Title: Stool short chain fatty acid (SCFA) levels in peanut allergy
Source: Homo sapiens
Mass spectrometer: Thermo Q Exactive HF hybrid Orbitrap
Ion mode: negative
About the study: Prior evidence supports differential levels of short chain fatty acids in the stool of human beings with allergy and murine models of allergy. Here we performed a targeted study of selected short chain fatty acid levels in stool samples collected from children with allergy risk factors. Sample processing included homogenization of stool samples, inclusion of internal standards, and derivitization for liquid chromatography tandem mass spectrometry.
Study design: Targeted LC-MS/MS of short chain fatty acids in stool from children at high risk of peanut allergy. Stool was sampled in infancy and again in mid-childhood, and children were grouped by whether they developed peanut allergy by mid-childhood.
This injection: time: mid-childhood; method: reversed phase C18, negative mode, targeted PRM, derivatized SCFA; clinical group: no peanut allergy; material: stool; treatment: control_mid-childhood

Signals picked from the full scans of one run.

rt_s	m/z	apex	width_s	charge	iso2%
392	286.9122	5.3e3	5	-	-
392	171.8310	8.6e3	2	-	-
392	191.9297	6.8e3	3	-	-
393	173.0448	5.2e3	4	-	-
393	225.0016	5.5e3	12	-	-
393	301.9345	5.2e3	11	-	-
393	392.8700	5.7e3	11	-	-
394	206.0567	2.4e4	3	-	-
394	298.1047	1.2e4	2	-	-
394	462.8795	5.7e3	15	-	-
394	171.8312	5.7e3	2	-	-
394	390.8747	5.5e3	9	-	-
394	196.8846	5.3e3	12	-	-
394	174.9962	1.4e4	4	-	-
394	160.9142	6.1e3	2	-	-
394	355.8556	5.1e3	2	-	-
394	198.9223	1.2e4	70	-	-
395	179.0343	1.0e4	6	-	-
395	228.9026	1.8e4	144	-	-
395	168.9481	8.7e3	4	-	-
395	180.9294	8.1e3	5	-	-
395	244.8975	6.1e3	16	-	-
395	336.0411	5.9e3	2	-	-
395	345.9020	5.6e3	8	-	-
396	235.8616	9.2e3	4	-	-
396	171.8313	7.6e3	2	-	-
396	273.9235	6.2e3	34	-	-
396	181.9312	5.1e3	5	-	-
396	174.9141	1.5e4	4	-	-
396	160.9142	7.4e3	4	-	-
396	191.9306	6.8e3	3	-	-
396	345.8644	6.5e3	2	-	-
396	165.8936	5.6e3	4	-	-
396	207.8775	5.0e3	9	-	-
396	180.9119	6.4e3	28	-	-
396	202.9179	5.4e3	8	-	-
396	193.0501	5.2e3	6	-	-
397	168.9481	7.4e3	7	-	-
397	191.9310	6.1e3	3	-	-
397	153.9324	5.5e3	25	-	-
397	385.9392	5.4e3	6	-	-
397	174.9961	1.3e4	3	-	-
397	273.0982	5.2e3	5	-	-
398	238.0831	1.5e4	3	-	-
398	337.1157	1.3e4	3	-	-
398	202.9605	5.6e3	27	-	-
399	156.9867	5.2e3	3	-	-
399	158.8921	5.0e3	13	-	-
399	365.8894	8.1e3	44	-	-
399	180.9293	8.8e3	7	-	-
399	171.8313	8.3e3	5	-	-
399	273.1346	5.5e3	18	-	-
399	283.9470	5.4e3	5	-	-
399	235.9919	7.9e3	2	-	-
400	348.0816	2.4e4	3	-	-
400	160.9142	6.9e3	2	-	-
400	370.0635	6.2e3	2	-	-
400	316.0707	8.7e3	2	-	-
400	302.0760	5.3e3	1	-	-
400	229.9370	5.3e3	4	-	-
400	174.9141	1.5e4	7	-	-
400	235.8615	9.5e3	7	-	-
400	211.0459	6.7e3	2	-	-
400	189.0762	6.0e3	21	-	-
400	309.9635	7.6e3	2	-	-
400	180.8122	7.0e3	15	-	-
400	252.0990	6.2e3	4	-	-
400	244.8975	4.9e3	4	-	-
401	261.8510	9.1e3	65	-	-
401	241.1081	6.2e3	11	-	-
401	306.9378	5.8e3	14	-	-
401	392.8701	5.2e3	1	-	-
401	299.1145	9.5e3	5	-	-
401	191.9307	5.5e3	3	-	-
401	375.8440	5.3e3	4	-	-
401	176.9223	5.2e3	2	-	-
401	226.9004	5.0e3	13	-	-
401	345.8644	5.0e3	7	-	-
402	174.9975	1.2e4	2	-	-
402	352.8732	5.2e3	1	-	-
402	266.1148	2.1e4	4	-	-
402	190.0140	6.7e3	4	-	-
402	336.1568	6.0e3	2	-	-
402	168.9231	4.9e3	5	-	-
403	167.0705	5.1e3	7	-	-
403	422.2083	1.0e4	2	-	-
403	181.9312	5.4e3	4	-	-
403	432.2368	2.4e4	3	1	-
403	243.1237	1.9e4	52	-	-
403	449.2273	1.9e4	2	-	-
403	386.2315	1.8e4	3	-	-
403	267.8481	1.2e4	64	-	-
403	234.0520	9.7e3	2	-	-
403	298.8875	8.7e3	12	-	-
403	160.9144	8.2e3	4	-	-
403	171.8311	6.9e3	4	-	-
403	448.2192	6.7e3	2	-	-
403	242.8747	6.3e3	2	-	-
403	250.9156	5.1e3	7	-	-
404	385.2236	9.7e3	2	-	-
404	360.2395	9.3e3	7	-	-
404	411.8551	5.4e3	10	-	-
404	327.1274	1.2e4	17	-	-
404	469.9133	5.2e3	16	-	-
404	468.8970	6.6e3	2	-	-
404	173.1176	5.1e3	9	-	-
405	314.9241	5.1e3	5	-	-
405	238.0468	8.2e3	3	-	-
405	191.9302	6.7e3	4	-	-
405	372.0583	5.5e3	1	-	-
405	401.9694	5.3e3	1	-	-
405	220.0724	9.8e3	2	-	-
405	180.9293	8.1e3	7	-	-
405	192.0660	6.2e3	20	-	-
405	250.0833	5.8e3	3	-	-
405	207.0507	5.6e3	13	-	-
405	488.8290	5.1e3	4	-	-
405	168.9481	6.7e3	6	-	-
405	427.1519	5.6e3	2	-	-
406	249.0319	6.5e3	4	-	-
406	314.8740	5.3e3	15	-	-
406	373.9054	5.0e3	6	-	-
407	174.9140	1.6e4	6	-	-
407	202.9604	5.2e3	2	-	-
407	235.8613	9.2e3	7	-	-
407	364.8780	7.7e3	39	-	-
407	292.1305	6.5e3	3	-	-
407	171.8311	6.5e3	2	-	-
407	387.8759	5.5e3	8	-	-
407	375.8440	5.4e3	4	-	-
407	277.0671	1.0e4	14	-	-
407	189.8700	5.8e3	4	-	-
408	174.9975	1.2e4	3	-	-
408	315.0911	9.5e3	19	-	-
408	197.0812	7.1e3	40	-	-
408	319.1048	2.0e4	3	-	-
408	171.8310	7.8e3	2	-	-
408	169.0862	5.0e3	6	-	-
409	191.9307	6.5e3	3	-	-
409	196.8845	5.1e3	7	-	-
409	324.8589	5.0e3	4	-	-
409	196.8941	6.6e3	21	-	-
409	190.0139	5.9e3	2	-	-
409	200.1287	5.6e3	5	-	-
409	186.1129	5.2e3	4	-	-
409	163.8966	1.4e4	45	-	-
409	159.8859	5.7e3	4	-	-
410	219.8623	7.9e3	28	-	-
410	242.8749	6.5e3	4	-	-
410	216.8983	6.0e3	4	-	-
410	171.8313	7.4e3	2	-	-
410	172.8295	6.9e3	20	-	-
410	167.8359	2.1e4	61	-	-
410	357.1208	7.4e3	1	-	-
410	345.1244	7.0e3	4	-	-
410	171.0192	6.0e3	4	-	-
410	299.0206	5.3e3	1	-	-
410	396.8821	5.2e3	5	-	-
411	201.1127	5.9e3	52	-	-
411	282.0924	5.9e3	1	-	-
411	180.8125	5.7e3	9	-	-
411	265.8510	1.5e4	66	-	-
411	165.0297	1.3e4	3	-	-
411	236.0867	7.7e3	3	-	-
411	391.8971	6.1e3	9	-	-
411	255.0332	5.6e3	3	-	-
411	171.1019	1.1e4	18	-	-
411	191.9309	6.9e3	2	-	-
411	165.8936	5.6e3	13	-	-
411	161.8932	5.2e3	3	-	-
411	180.9119	5.0e3	9	-	-
412	212.0197	1.5e4	45	-	-
412	335.8965	5.1e3	3	-	-
412	278.1147	1.7e4	3	-	-
412	298.1564	7.0e3	17	-	-
412	390.8746	6.8e3	11	-	-
412	389.8919	5.4e3	11	-	-
412	259.9094	5.3e3	6	-	-
412	186.9386	5.1e3	4	-	-
412	180.9296	8.7e3	4	-	-
412	243.0298	6.9e3	1	-	-
412	392.8700	6.3e3	11	-	-
412	345.8644	5.8e3	4	-	-
412	168.9194	5.8e3	7	-	-
413	401.9257	1.3e4	42	-	-
413	168.9479	7.6e3	6	-	-
413	179.0343	6.7e3	4	-	-
413	153.9323	5.7e3	2	-	-
413	409.0769	8.0e3	2	-	-
413	193.0500	7.4e3	14	-	-
413	180.8122	6.9e3	2	-	-
413	387.1147	6.3e3	3	-	-
413	385.9393	5.4e3	2	-	-
413	291.8747	5.0e3	7	-	-
413	296.8903	1.4e4	71	-	-
413	201.9056	9.8e3	12	-	-
413	200.9190	8.4e3	35	-	-
413	438.8740	6.7e3	4	-	-
414	160.9142	8.2e3	5	-	-
414	343.1586	8.0e3	3	-	-
